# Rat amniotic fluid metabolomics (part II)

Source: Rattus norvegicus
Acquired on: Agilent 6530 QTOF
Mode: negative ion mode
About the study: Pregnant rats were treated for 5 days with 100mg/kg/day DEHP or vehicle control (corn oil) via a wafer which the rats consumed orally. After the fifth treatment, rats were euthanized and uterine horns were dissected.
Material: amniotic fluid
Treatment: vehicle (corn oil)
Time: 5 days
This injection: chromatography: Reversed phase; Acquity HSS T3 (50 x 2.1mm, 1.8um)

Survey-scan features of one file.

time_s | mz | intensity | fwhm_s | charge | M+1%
1283 | 508.874 | 1.1e3 | 80 | - | -
1284 | 466.220 | 1.2e3 | 4 | - | -
1285 | 164.927 | 5.7e3 | 780 | - | -
1285 | 547.290 | 3.5e3 | 4 | 1 | 36
1285 | 372.901 | 1.7e3 | 91 | - | -
1285 | 257.210 | 1.2e3 | 8 | - | -
1286 | 272.229 | 1.4e3 | 5 | - | -
1287 | 190.928 | 1.3e3 | 41 | - | -
1288 | 276.160 | 1.4e3 | 3 | - | -
1288 | 456.203 | 1.0e3 | 3 | - | -
1289 | 300.901 | 1.3e3 | 47 | - | -
1289 | 238.931 | 1.0e3 | 18 | - | -
1289 | 269.212 | 2.6e3 | 4 | 1 | 21
1290 | 243.195 | 2.0e3 | 4 | - | -
1290 | 490.220 | 1.6e3 | 3 | - | -
1290 | 474.225 | 1.3e3 | 3 | 1 | 45
1290 | 136.892 | 2.5e3 | 11 | - | -
1291 | 581.240 | 2.5e3 | 4 | 1 | 38
1291 | 295.226 | 1.0e3 | 5 | - | -
1291 | 266.152 | 9.9e2 | 10 | - | -
1292 | 643.274 | 1.7e3 | 5 | 1 | 36
1293 | 215.869 | 1.6e3 | 12 | - | -
1293 | 203.885 | 1.7e3 | 42 | - | -
1293 | 411.250 | 1.0e3 | 3 | - | -
1294 | 598.245 | 2.3e3 | 4 | 1 | 42
1294 | 269.839 | 1.6e3 | 41 | - | -
1294 | 778.232 | 1.3e3 | 4 | 1 | 30
1294 | 632.228 | 1.3e3 | 4 | 1 | 40
1294 | 209.833 | 9.8e2 | 13 | - | -
1294 | 343.868 | 9.8e2 | 5 | - | -
1294 | 265.854 | 9.6e2 | 9 | - | -
1294 | 642.256 | 4.1e3 | 4 | 1 | 37
1294 | 570.258 | 3.8e3 | 5 | 1 | 25
1294 | 584.229 | 3.2e3 | 4 | 1 | 37
1294 | 979.600 | 3.1e3 | 3 | 1 | 48
1294 | 205.840 | 2.9e3 | 50 | - | -
1294 | 648.274 | 2.7e3 | 3 | 1 | 32
1294 | 710.243 | 2.2e3 | 3 | 1 | 36
1294 | 452.277 | 2.1e3 | 4 | - | -
1294 | 283.109 | 2.0e3 | 4 | - | -
1294 | 235.858 | 1.6e3 | 56 | - | -
1294 | 415.249 | 1.3e3 | 3 | - | -
1294 | 547.292 | 1.2e3 | 2 | - | -
1295 | 279.866 | 2.0e3 | 13 | - | -
1295 | 198.931 | 1.3e3 | 66 | - | -
1295 | 638.247 | 1.2e3 | 4 | - | -
1295 | 217.865 | 1.2e3 | 26 | - | -
1295 | 281.863 | 1.2e3 | 55 | - | -
1295 | 215.031 | 1.0e3 | 9 | - | -
1295 | 221.843 | 9.9e2 | 14 | - | -
1295 | 207.836 | 2.6e3 | 39 | - | -
1295 | 526.269 | 1.2e3 | 3 | - | -
1296 | 424.248 | 1.9e3 | 4 | 1 | 26
1296 | 576.287 | 9.8e2 | 4 | - | -
1297 | 552.285 | 1.4e3 | 4 | - | -
1297 | 434.197 | 1.1e3 | 4 | - | -
1297 | 260.909 | 1.0e3 | 9 | - | -
1298 | 311.220 | 2.5e3 | 5 | - | -
1298 | 219.846 | 1.3e3 | 20 | - | -
1298 | 437.286 | 1.3e3 | 4 | - | -
1298 | 524.297 | 1.0e3 | 4 | - | -
1298 | 498.263 | 2.0e3 | 3 | 1 | 32
1298 | 343.228 | 1.1e3 | 10 | - | -
1298 | 246.887 | 1.1e3 | 13 | - | -
1299 | 474.263 | 1.2e3 | 3 | - | -
1299 | 606.304 | 3.5e3 | 5 | - | -
1299 | 610.244 | 1.2e3 | 4 | 1 | 47
1299 | 668.272 | 1.1e3 | 9 | - | -
1300 | 248.962 | 2.1e3 | 60 | - | -
1301 | 450.262 | 3.6e3 | 3 | 1 | 28
1302 | 192.928 | 1.5e3 | 60 | - | -
1302 | 299.225 | 1.1e3 | 2 | - | -
1303 | 184.913 | 1.3e3 | 36 | - | -
1303 | 508.876 | 1.1e3 | 12 | - | -
1304 | 392.287 | 1.4e3 | 10 | - | -
1304 | 285.243 | 1.3e3 | 3 | - | -
1304 | 383.227 | 3.1e3 | 2 | 1 | 28
1304 | 114.934 | 1.4e3 | 36 | - | -
1305 | 596.273 | 1.2e3 | 8 | - | -
1305 | 397.116 | 1.5e3 | 4 | - | -
1305 | 247.168 | 1.1e3 | 3 | - | -
1306 | 654.300 | 3.6e3 | 4 | 1 | 36
1306 | 329.126 | 3.4e3 | 4 | - | -
1306 | 299.096 | 3.1e3 | 4 | - | -
1306 | 328.100 | 2.6e3 | 4 | - | -
1306 | 318.069 | 2.1e3 | 4 | - | -
1306 | 267.157 | 1.9e3 | 4 | - | -
1306 | 495.279 | 1.8e3 | 22 | - | -
1306 | 644.274 | 1.4e3 | 4 | - | -
1306 | 299.145 | 1.3e3 | 5 | - | -
1306 | 716.270 | 1.3e3 | 4 | 1 | 46
1306 | 577.287 | 1.8e3 | 4 | - | -
1306 | 295.228 | 1.2e3 | 10 | - | -
1306 | 672.264 | 1.0e3 | 3 | 1 | 42
1306 | 491.341 | 1.0e3 | 4 | - | -
1307 | 630.303 | 5.0e3 | 4 | 1 | 32
1307 | 620.275 | 2.0e3 | 4 | 1 | 35
1307 | 634.244 | 1.8e3 | 3 | 1 | 59
1307 | 692.273 | 1.5e3 | 3 | 1 | 45
1307 | 648.260 | 1.5e3 | 3 | - | -
1307 | 118.927 | 1.4e3 | 17 | - | -
1307 | 760.250 | 1.1e3 | 5 | - | -
1307 | 698.288 | 1.1e3 | 4 | 1 | 43
1307 | 132.940 | 2.5e3 | 3 | - | -
1307 | 401.172 | 2.4e3 | 3 | - | -
1307 | 379.259 | 2.2e3 | 3 | - | -
1307 | 556.323 | 2.1e3 | 3 | 1 | 36
1308 | 284.224 | 2.6e3 | 3 | - | -
1308 | 474.263 | 5.7e3 | 4 | 1 | 29
1308 | 366.211 | 4.3e3 | 3 | - | -
1308 | 383.258 | 3.5e3 | 3 | 1 | 35
1308 | 102.949 | 2.8e3 | 12 | - | -
1309 | 526.317 | 4.6e3 | 3 | 1 | 29
1309 | 297.239 | 3.2e3 | 11 | 1 | 26
1309 | 285.242 | 2.2e3 | 8 | - | -
1309 | 417.228 | 1.8e3 | 4 | - | -
1309 | 235.170 | 3.5e3 | 4 | - | -
1309 | 243.196 | 2.4e3 | 4 | - | -
1309 | 115.920 | 1.5e3 | 35 | - | -
1309 | 271.835 | 1.4e3 | 44 | - | -
1310 | 424.285 | 4.9e3 | 3 | 1 | 30
1310 | 160.842 | 2.2e3 | 79 | - | -
1310 | 598.273 | 2.2e3 | 7 | - | -
1310 | 664.261 | 2.0e3 | 8 | - | -
1310 | 625.264 | 1.8e3 | 7 | - | -
1310 | 155.000 | 1.2e3 | 37 | - | -
1310 | 243.891 | 1.2e3 | 7 | - | -
1310 | 794.219 | 1.1e3 | 8 | - | -
1310 | 215.031 | 1.0e3 | 10 | - | -
1310 | 233.861 | 2.3e3 | 53 | - | -
1310 | 162.839 | 2.3e3 | 51 | - | -
1310 | 658.244 | 2.1e3 | 8 | 1 | 35
1310 | 379.265 | 1.9e3 | 3 | - | -
1310 | 804.247 | 1.8e3 | 8 | 1 | 43
1310 | 279.868 | 1.5e3 | 17 | - | -
1310 | 608.303 | 1.5e3 | 6 | - | -
1310 | 164.837 | 1.4e3 | 12 | - | -
1310 | 692.256 | 1.2e3 | 7 | - | -
1310 | 217.867 | 1.1e3 | 14 | - | -
1311 | 669.274 | 2.1e3 | 8 | - | -
1311 | 381.258 | 1.8e3 | 12 | - | -
1311 | 726.230 | 1.5e3 | 8 | 1 | 35
1311 | 666.258 | 9.8e2 | 8 | 1 | 34
1311 | 201.889 | 2.3e3 | 60 | - | -
1311 | 269.213 | 1.7e3 | 4 | - | -
1311 | 943.580 | 1.4e3 | 3 | - | -
1311 | 522.264 | 1.3e3 | 3 | - | -
1312 | 271.227 | 4.6e3 | 4 | 1 | 22
1312 | 243.890 | 1.4e3 | 13 | - | -
1312 | 518.249 | 1.4e3 | 4 | - | -
1312 | 224.063 | 1.4e3 | 15 | - | -
1312 | 260.907 | 1.2e3 | 13 | - | -
1312 | 574.313 | 1.1e3 | 4 | - | -
1312 | 255.824 | 9.9e2 | 17 | - | -
1312 | 293.212 | 3.0e3 | 4 | - | -
1312 | 219.846 | 1.2e3 | 7 | - | -
1313 | 221.945 | 1.5e3 | 13 | - | -
1313 | 475.305 | 3.6e3 | 3 | 1 | 29
1313 | 621.321 | 3.2e3 | 4 | 1 | 43
1313 | 561.307 | 1.1e3 | 3 | - | -
1314 | 429.299 | 3.6e3 | 3 | 1 | 29
1314 | 497.293 | 9.9e2 | 3 | - | -
1314 | 596.274 | 5.4e3 | 8 | 1 | 37
1314 | 607.307 | 5.2e3 | 8 | - | -
1314 | 624.263 | 4.8e3 | 8 | - | -
1314 | 674.290 | 4.4e3 | 8 | 1 | 32
1314 | 119.908 | 4.0e3 | 50 | - | -
1314 | 478.295 | 2.8e3 | 7 | 1 | 30
1314 | 611.250 | 2.3e3 | 8 | - | -
1314 | 102.945 | 2.2e3 | 8 | - | -
1314 | 215.872 | 1.4e3 | 17 | - | -
1314 | 678.233 | 1.2e3 | 8 | 1 | 55
1314 | 211.917 | 1.2e3 | 41 | - | -
1314 | 686.248 | 1.1e3 | 9 | - | -
1314 | 187.875 | 9.9e2 | 20 | - | -
1315 | 736.260 | 3.3e3 | 8 | 1 | 34
1315 | 325.239 | 1.4e3 | 4 | - | -
1315 | 575.320 | 1.2e3 | 7 | 1 | 37
1315 | 163.897 | 5.4e3 | 38 | - | -
1315 | 575.326 | 1.3e3 | 4 | - | -
1315 | 309.166 | 1.2e3 | 7 | - | -
1316 | 165.895 | 2.0e3 | 36 | - | -
1316 | 265.157 | 1.6e3 | 10 | - | -
1316 | 153.868 | 1.2e3 | 23 | - | -
1316 | 299.154 | 9.9e2 | 9 | - | -
1317 | 431.316 | 4.7e3 | 3 | 1 | 30
1317 | 636.261 | 3.8e3 | 5 | 1 | 41
1317 | 694.289 | 3.7e3 | 3 | 1 | 42
1317 | 622.292 | 3.2e3 | 3 | - | -
1317 | 650.277 | 2.7e3 | 4 | 1 | 54
1317 | 700.305 | 2.6e3 | 3 | - | -
1317 | 762.275 | 2.0e3 | 3 | 1 | 40
1317 | 499.307 | 1.6e3 | 4 | - | -
1317 | 118.927 | 1.3e3 | 8 | - | -
1317 | 830.256 | 1.2e3 | 3 | 1 | 44
1318 | 383.232 | 4.4e3 | 3 | 1 | 23
1318 | 516.288 | 2.5e3 | 4 | - | -
1318 | 347.187 | 2.4e3 | 2 | - | -
1318 | 170.871 | 1.5e3 | 20 | - | -
1318 | 646.289 | 5.3e3 | 4 | 1 | 31
